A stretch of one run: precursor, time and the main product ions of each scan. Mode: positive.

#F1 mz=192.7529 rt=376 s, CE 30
153.8550;0.83
161.0599;1.00
179.9568;0.67

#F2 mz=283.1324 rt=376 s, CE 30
88.0758;1.00
196.0640;0.42

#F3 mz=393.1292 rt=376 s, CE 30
196.0641;1.00
197.0673;0.11
198.0592;0.76

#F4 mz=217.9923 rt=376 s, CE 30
114.0911;1.00
130.9769;0.25
215.0169;0.68

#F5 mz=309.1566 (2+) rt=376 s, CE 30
151.0392;0.12
173.0523;0.28
181.0495;0.08
202.5889;0.31
225.0760;0.46
275.0916;0.45
279.6206;1.00
280.1222;0.19
309.1573;0.74
334.1654;0.05

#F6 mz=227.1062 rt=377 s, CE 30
196.0640;1.00

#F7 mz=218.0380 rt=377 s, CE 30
114.0914;1.00

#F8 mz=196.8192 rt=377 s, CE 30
100.0758;0.39
101.0792;1.00
115.0949;0.53
153.0414;0.19

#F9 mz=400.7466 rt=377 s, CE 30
54.0754;0.36
60.0420;0.37
217.9115;1.00
322.0292;0.51

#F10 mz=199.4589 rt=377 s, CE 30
71.0683;0.10
100.0758;0.31
101.0792;1.00
110.0070;0.08
115.0950;0.49
155.0365;0.13

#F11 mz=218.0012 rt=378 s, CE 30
114.0913;1.00
216.1440;0.31
216.1646;0.39

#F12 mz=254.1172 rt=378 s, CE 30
59.0607;1.00

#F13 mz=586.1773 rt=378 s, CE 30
196.0640;1.00
391.1203;0.06

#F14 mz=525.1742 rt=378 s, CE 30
150.0550;0.63
168.0656;1.00
330.1184;0.11

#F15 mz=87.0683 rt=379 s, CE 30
66.0759;0.55
70.0655;1.00

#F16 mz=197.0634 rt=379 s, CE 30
100.0758;0.02
101.0792;0.05
115.0949;0.02
153.0408;0.01
197.0668;1.00

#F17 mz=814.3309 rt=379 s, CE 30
140.0706;0.09
164.0706;0.16
287.1391;0.18
311.1390;0.46
312.1469;0.12
313.1545;0.16
337.1184;0.22
339.1340;0.26
452.2180;1.00
460.1866;0.22
478.1974;0.15
575.2861;0.29
601.2655;0.48
619.2761;0.15

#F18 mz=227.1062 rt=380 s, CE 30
196.0640;1.00

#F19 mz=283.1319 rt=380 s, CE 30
88.0758;1.00
196.0640;0.34

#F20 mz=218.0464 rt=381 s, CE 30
114.0917;0.02
218.0460;1.00

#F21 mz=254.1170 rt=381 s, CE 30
59.0607;1.00

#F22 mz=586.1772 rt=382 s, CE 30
196.0640;1.00
391.1208;0.07

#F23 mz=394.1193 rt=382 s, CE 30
112.0758;0.05
196.0640;0.96
197.0671;1.00
198.0589;0.80
199.0627;0.73

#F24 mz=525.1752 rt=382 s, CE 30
150.0551;0.83
168.0656;1.00
330.1184;0.07

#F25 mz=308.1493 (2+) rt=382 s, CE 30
104.1071;0.07
233.0625;0.04
240.5855;0.05
249.0760;0.09
278.6127;1.00
279.1143;0.20
308.1492;0.48

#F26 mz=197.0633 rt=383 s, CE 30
100.0758;0.02
101.0792;0.05
115.0949;0.03
153.0412;0.01
197.0668;1.00

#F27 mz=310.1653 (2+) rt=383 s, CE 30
58.0655;0.05
59.0733;0.12
92.5522;0.05
114.5653;0.13
126.0677;0.11
144.1021;0.07
225.0759;0.06
229.1311;0.04
251.0916;1.00
252.0951;0.08
280.1223;0.11
310.1649;0.81
332.1257;0.38
333.1298;0.04

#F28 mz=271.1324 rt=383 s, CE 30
58.0654;0.21
76.0758;0.93
196.0640;1.00

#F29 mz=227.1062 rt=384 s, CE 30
196.0640;1.00

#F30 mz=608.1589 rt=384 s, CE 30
218.0460;1.00
413.1025;0.06

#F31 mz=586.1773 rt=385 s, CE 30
196.0640;1.00
391.1208;0.07

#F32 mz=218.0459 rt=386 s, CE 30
114.0917;0.02
218.0460;1.00

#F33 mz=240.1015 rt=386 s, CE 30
196.0640;1.00
240.1025;0.30

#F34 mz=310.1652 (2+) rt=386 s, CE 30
58.0655;0.08
59.0733;0.19
92.5523;0.06
114.5653;0.20
126.0677;0.19
144.1020;0.10
170.0577;0.05
185.1409;0.06
229.1312;0.07
251.0916;0.73
252.0952;0.06
310.1651;1.00
332.1255;0.63
333.1277;0.07

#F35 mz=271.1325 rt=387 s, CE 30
58.0655;0.22
76.0758;0.95
196.0640;1.00

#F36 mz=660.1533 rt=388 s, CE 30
217.0432;1.00
421.1066;0.11
465.0965;0.61

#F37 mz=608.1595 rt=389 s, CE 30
218.0461;1.00
413.1027;0.07

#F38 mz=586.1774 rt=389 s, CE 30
196.0640;1.00
391.1197;0.06

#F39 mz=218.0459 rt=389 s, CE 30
114.0917;0.02
218.0461;1.00

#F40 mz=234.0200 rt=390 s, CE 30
233.9802;0.02
234.0201;1.00
234.0977;0.02
234.1202;0.08

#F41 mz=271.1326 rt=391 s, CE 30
58.0655;0.14
76.0758;1.00
196.0640;0.85

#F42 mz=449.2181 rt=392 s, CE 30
195.1130;0.18
254.1612;1.00
303.0500;0.30

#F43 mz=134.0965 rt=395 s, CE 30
132.0811;0.01
134.0965;1.00

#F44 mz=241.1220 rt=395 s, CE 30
196.0640;1.00
241.1184;0.09

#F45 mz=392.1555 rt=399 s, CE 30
81.0338;0.07
85.0281;0.04
192.8517;0.05
196.0640;1.00
197.0669;0.86
217.1579;0.06
260.1262;0.04
267.9393;0.05

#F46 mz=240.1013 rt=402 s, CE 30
153.1023;0.04
176.1072;0.14
180.1137;0.31
181.0971;0.84
194.0817;0.11
194.1171;0.28
196.0641;1.00
214.0540;0.12
222.1117;0.04
223.1187;0.13
240.1022;0.14

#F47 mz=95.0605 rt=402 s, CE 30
68.0497;0.15
95.0604;1.00

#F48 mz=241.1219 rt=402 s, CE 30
196.0640;1.00

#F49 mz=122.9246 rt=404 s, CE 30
51.1086;1.00
65.3294;0.84
77.7160;0.79
88.8680;0.86
94.9185;0.77
95.7609;0.85

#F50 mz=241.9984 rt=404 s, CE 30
216.2098;0.01
241.9981;1.00

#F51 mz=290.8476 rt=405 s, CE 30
122.9246;1.00
206.8862;0.07

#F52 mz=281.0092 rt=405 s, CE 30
112.8958;0.88
122.9247;0.09
136.0759;0.16
281.0091;1.00

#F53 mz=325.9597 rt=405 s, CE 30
241.9982;1.00

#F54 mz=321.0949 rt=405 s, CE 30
70.9709;0.02
132.8960;0.02
233.2491;0.02
251.3007;0.02
321.0948;1.00

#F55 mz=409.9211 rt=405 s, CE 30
241.9981;1.00

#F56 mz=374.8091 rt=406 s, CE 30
122.9247;1.00
206.8862;0.41

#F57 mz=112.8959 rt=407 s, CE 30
58.0652;0.04
70.0653;0.27
96.0809;0.39
112.8959;1.00

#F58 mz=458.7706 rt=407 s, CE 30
122.9247;1.00
206.8862;0.49
290.8476;0.05

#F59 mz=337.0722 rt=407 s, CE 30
273.0743;0.02
337.0721;1.00

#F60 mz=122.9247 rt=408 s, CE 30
63.1466;0.94
87.6737;1.00

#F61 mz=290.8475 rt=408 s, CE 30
122.9246;1.00
206.8861;0.09

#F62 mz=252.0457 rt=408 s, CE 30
215.3118;1.00
248.7337;0.18

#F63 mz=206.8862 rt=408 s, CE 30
122.9246;1.00

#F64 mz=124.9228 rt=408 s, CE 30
54.9869;0.58
57.3285;0.56
81.0448;1.00
97.3800;0.70

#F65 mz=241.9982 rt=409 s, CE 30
50.3792;0.02
79.5732;0.02
82.4589;0.02
101.6176;0.02
107.2568;0.02
117.9829;0.02
213.5877;0.08
213.6124;0.06
224.5667;0.02
241.9981;1.00

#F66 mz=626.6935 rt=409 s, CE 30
122.9247;0.95
206.8862;1.00
290.8476;0.71

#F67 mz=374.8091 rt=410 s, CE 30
122.9247;1.00
206.8862;0.37

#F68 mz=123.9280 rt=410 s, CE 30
76.1009;0.85
108.1212;1.00

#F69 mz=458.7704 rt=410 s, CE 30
122.9247;1.00
206.8862;0.55
290.8478;0.07

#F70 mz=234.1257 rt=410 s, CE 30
69.0701;0.23
170.1011;0.14
234.1254;1.00

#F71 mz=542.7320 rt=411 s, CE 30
122.9246;1.00
206.8861;0.81
290.8474;0.29

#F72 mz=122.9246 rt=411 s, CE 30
57.7276;0.93
58.1490;0.90
73.7534;0.90
73.9943;1.00
82.9790;0.98
85.8657;0.99
109.4622;0.91

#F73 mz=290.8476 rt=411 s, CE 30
122.9247;1.00
206.8862;0.08

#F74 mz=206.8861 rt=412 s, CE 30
122.9247;1.00

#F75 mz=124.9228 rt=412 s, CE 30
64.5650;0.83
65.5069;0.89
102.4894;0.98
103.5957;1.00
103.9635;0.88

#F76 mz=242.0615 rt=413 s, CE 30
102.0715;0.05
131.1612;0.05
136.0216;0.06
139.0095;0.06
184.9814;0.06
206.2245;0.06
212.8996;0.20
212.9246;0.45
242.0594;1.00

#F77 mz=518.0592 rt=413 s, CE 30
242.0616;0.08
276.0493;0.24
438.1021;1.00

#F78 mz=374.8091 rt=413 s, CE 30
122.9247;1.00
206.8861;0.39

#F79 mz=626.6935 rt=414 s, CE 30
122.9247;1.00
206.8862;0.99
290.8476;0.60

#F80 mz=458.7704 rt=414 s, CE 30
122.9246;1.00
206.8862;0.49
290.8477;0.05

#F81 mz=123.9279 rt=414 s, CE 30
79.0538;0.94
88.1033;0.88
106.1148;0.95
107.0849;1.00

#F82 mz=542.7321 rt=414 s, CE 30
122.9247;1.00
206.8862;0.73
290.8475;0.26

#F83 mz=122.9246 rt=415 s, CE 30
56.8973;0.97
61.7767;1.00
91.6237;0.98
109.9234;1.00

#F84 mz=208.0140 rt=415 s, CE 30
86.0601;0.08
122.9247;0.96
123.9282;1.00
208.0139;0.34

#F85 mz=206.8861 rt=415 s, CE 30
122.9247;1.00

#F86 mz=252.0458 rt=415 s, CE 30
72.0812;0.66
88.0050;0.54
109.0571;0.55
116.0652;0.62
217.7752;1.00

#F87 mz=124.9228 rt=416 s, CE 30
51.5174;1.00
70.3737;0.93
115.2862;0.96
118.3804;1.00

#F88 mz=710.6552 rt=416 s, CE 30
122.9246;1.00
206.8862;1.00
290.8475;0.78
374.8084;0.05

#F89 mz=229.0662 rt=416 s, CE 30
86.0965;0.07
118.0419;0.05
130.0778;0.05
229.0661;1.00

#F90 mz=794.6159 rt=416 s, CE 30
122.9246;0.80
206.8861;1.00
290.8474;0.94
374.8090;0.09
458.7703;0.14

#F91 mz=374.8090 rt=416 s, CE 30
122.9246;1.00
206.8862;0.38

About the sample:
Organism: Arabidopsis thaliana
MS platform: Thermo Q Exactive HF hybrid Orbitrap
Method: HILIC amide, positive mode
Material: plant tissue
Study: Arabidopsis Nit1 knockout metabolomics
Repository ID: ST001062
